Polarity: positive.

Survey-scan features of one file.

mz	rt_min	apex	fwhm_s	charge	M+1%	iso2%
227.983	23.82	6.8e6	28	-	-	-
186.956	23.82	3.5e6	50	1	6	-
169.977	23.87	1.6e6	53	-	-	-
282.910	23.93	1.8e6	19	-	-	-
199.988	23.98	3.5e6	91	-	-	-
182.985	23.98	1.9e6	47	1	13	-
236.939	23.98	1.8e6	13	-	-	-
214.003	23.98	1.6e6	25	-	-	-
204.138	24.03	2.5e6	13	-	-	-
266.244	24.03	1.4e6	53	-	-	-
363.310	24.08	1.6e6	16	1	19	-
145.304	24.08	1.5e6	16	-	-	-
227.983	24.14	6.0e6	13	-	-	-
186.956	24.14	3.2e6	28	-	-	-
236.939	24.19	1.5e6	79	-	-	-
145.303	24.24	1.5e6	13	-	-	-
186.956	24.35	3.1e6	47	-	-	-
279.159	24.35	1.8e6	13	1	27	-
227.983	24.40	6.0e6	16	-	-	-
145.302	24.40	1.3e6	44	-	-	-
214.003	24.45	1.5e6	35	-	-	-
576.411	24.66	2.3e6	9	-	-	-
282.910	24.66	1.8e6	22	-	-	-
532.384	24.71	3.0e6	13	-	-	-
182.985	24.71	1.9e6	31	-	-	-
184.985	24.71	1.4e6	28	-	-	-
488.358	24.76	3.2e6	13	-	-	-
420.319	24.76	1.4e6	85	-	-	-
277.180	24.87	1.5e6	16	-	-	-
282.910	24.92	1.8e6	31	1	18	-
145.301	25.03	1.4e6	22	-	-	-
259.190	25.08	3.8e6	13	-	-	-
214.003	25.08	1.4e6	22	-	-	-
266.244	25.18	1.7e6	69	-	-	-
447.347	25.24	2.8e6	157	-	-	-
186.956	25.29	2.5e6	28	1	7	-
182.985	25.29	1.7e6	31	1	8	93
419.316	25.34	4.3e6	66	-	-	-
227.201	25.39	3.6e6	13	1	16	-
279.159	25.45	7.1e6	13	-	-	-
